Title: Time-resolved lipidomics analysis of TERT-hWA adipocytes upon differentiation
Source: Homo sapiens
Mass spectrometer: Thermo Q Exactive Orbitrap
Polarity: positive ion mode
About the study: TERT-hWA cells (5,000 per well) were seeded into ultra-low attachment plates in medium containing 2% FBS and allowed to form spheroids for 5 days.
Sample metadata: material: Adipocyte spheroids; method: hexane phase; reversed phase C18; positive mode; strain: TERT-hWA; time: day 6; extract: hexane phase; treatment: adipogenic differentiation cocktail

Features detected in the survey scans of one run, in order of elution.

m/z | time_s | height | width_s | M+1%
281.211 | 1751 | 4.6e4 | 37 | -
470.334 | 1751 | 4.5e4 | 13 | -
369.189 | 1751 | 4.5e4 | 21 | -
345.898 | 1751 | 3.8e4 | 27 | -
330.900 | 1753 | 2.1e5 | 422 | -
520.438 | 1753 | 6.3e4 | 575 | -
330.264 | 1753 | 5.0e4 | 32 | -
276.879 | 1756 | 9.2e4 | 715 | -
253.142 | 1756 | 8.9e4 | 607 | -
409.918 | 1756 | 4.6e4 | 24 | -
568.326 | 1756 | 4.4e4 | 24 | -
309.131 | 1756 | 4.2e4 | 27 | -
255.196 | 1758 | 1.0e5 | 914 | -
432.281 | 1758 | 4.6e4 | 85 | -
592.821 | 1761 | 4.8e4 | 56 | -
305.172 | 1761 | 4.8e4 | 29 | -
279.194 | 1761 | 4.4e4 | 93 | -
386.282 | 1761 | 4.2e4 | 19 | -
337.235 | 1764 | 7.9e4 | 682 | -
548.376 | 1766 | 4.7e4 | 34 | -
325.292 | 1769 | 5.2e4 | 117 | -
263.685 | 1769 | 5.1e4 | 13 | -
293.136 | 1769 | 4.8e4 | 24 | -
379.253 | 1769 | 4.7e4 | 61 | -
369.298 | 1772 | 4.8e4 | 48 | -
384.347 | 1772 | 4.8e4 | 66 | -
328.012 | 1774 | 2.2e5 | 723 | -
295.116 | 1774 | 5.9e4 | 270 | -
284.222 | 1774 | 5.3e4 | 48 | -
488.956 | 1774 | 4.5e4 | 21 | -
286.274 | 1774 | 4.0e4 | 27 | -
463.131 | 1777 | 5.6e4 | 218 | -
356.389 | 1777 | 5.4e4 | 178 | -
470.333 | 1777 | 4.4e4 | 19 | -
268.199 | 1780 | 6.1e4 | 286 | -
604.790 | 1780 | 5.5e4 | 16 | -
568.325 | 1780 | 4.5e4 | 11 | -
385.184 | 1780 | 4.4e4 | 72 | -
343.173 | 1780 | 4.2e4 | 66 | -
428.199 | 1782 | 1.2e5 | 911 | -
285.965 | 1782 | 8.7e4 | 427 | -
388.859 | 1782 | 8.1e4 | 361 | -
352.234 | 1782 | 6.3e4 | 342 | -
336.568 | 1782 | 6.2e4 | 66 | -
409.918 | 1782 | 5.2e4 | 16 | -
297.169 | 1782 | 4.7e4 | 58 | -
410.940 | 1782 | 4.7e4 | 24 | -
283.176 | 1782 | 4.6e4 | 24 | -
279.143 | 1782 | 4.1e4 | 27 | -
309.228 | 1785 | 1.5e5 | 1096 | -
483.866 | 1785 | 5.3e4 | 53 | -
258.170 | 1785 | 5.1e4 | 82 | -
363.311 | 1785 | 5.1e4 | 146 | -
497.831 | 1785 | 4.6e4 | 13 | -
332.897 | 1788 | 7.2e4 | 385 | -
307.225 | 1788 | 4.2e4 | 27 | -
332.332 | 1790 | 5.5e4 | 93 | -
377.269 | 1790 | 5.0e4 | 29 | -
701.255 | 1790 | 4.8e4 | 24 | -
271.116 | 1793 | 1.3e5 | 597 | -
400.885 | 1793 | 6.3e4 | 422 | -
414.184 | 1793 | 5.7e4 | 223 | -
458.844 | 1793 | 5.6e4 | 53 | -
278.269 | 1793 | 5.5e4 | 321 | -
553.199 | 1793 | 4.4e4 | 56 | -
313.366 | 1796 | 1.7e5 | 1302 | -
269.136 | 1796 | 1.4e5 | 604 | -
304.176 | 1796 | 6.0e4 | 173 | -
349.237 | 1796 | 5.2e4 | 48 | -
761.222 | 1796 | 4.5e4 | 45 | -
252.051 | 1796 | 4.1e4 | 16 | -
361.856 | 1798 | 6.1e4 | 93 | -
406.786 | 1798 | 5.2e4 | 48 | -
551.515 | 1798 | 4.3e4 | 21 | -
269.248 | 1801 | 1.7e5 | 949 | -
519.360 | 1801 | 4.9e4 | 50 | -
374.327 | 1801 | 4.8e4 | 21 | -
485.360 | 1801 | 4.5e4 | 29 | -
341.267 | 1801 | 4.2e4 | 13 | -
287.962 | 1803 | 7.8e4 | 475 | -
402.825 | 1806 | 9.0e4 | 715 | -
274.189 | 1806 | 6.0e4 | 255 | -
362.227 | 1806 | 4.9e4 | 48 | -
293.869 | 1806 | 4.4e4 | 32 | -
538.145 | 1806 | 4.4e4 | 24 | -
719.855 | 1806 | 4.2e4 | 16 | -
309.131 | 1806 | 4.0e4 | 11 | -
314.196 | 1809 | 1.5e5 | 790 | -
437.346 | 1809 | 6.0e4 | 271 | -
345.898 | 1809 | 4.4e4 | 29 | -
256.080 | 1809 | 4.2e4 | 11 | -
265.142 | 1811 | 7.2e4 | 656 | -
330.264 | 1811 | 4.9e4 | 42 | -
307.225 | 1811 | 3.8e4 | 19 | -
293.136 | 1811 | 3.8e4 | 27 | -
554.177 | 1814 | 1.0e5 | 879 | -
293.173 | 1814 | 9.4e4 | 666 | -
289.178 | 1814 | 5.8e4 | 575 | -
276.217 | 1817 | 5.6e4 | 159 | -
264.853 | 1817 | 4.9e4 | 48 | -
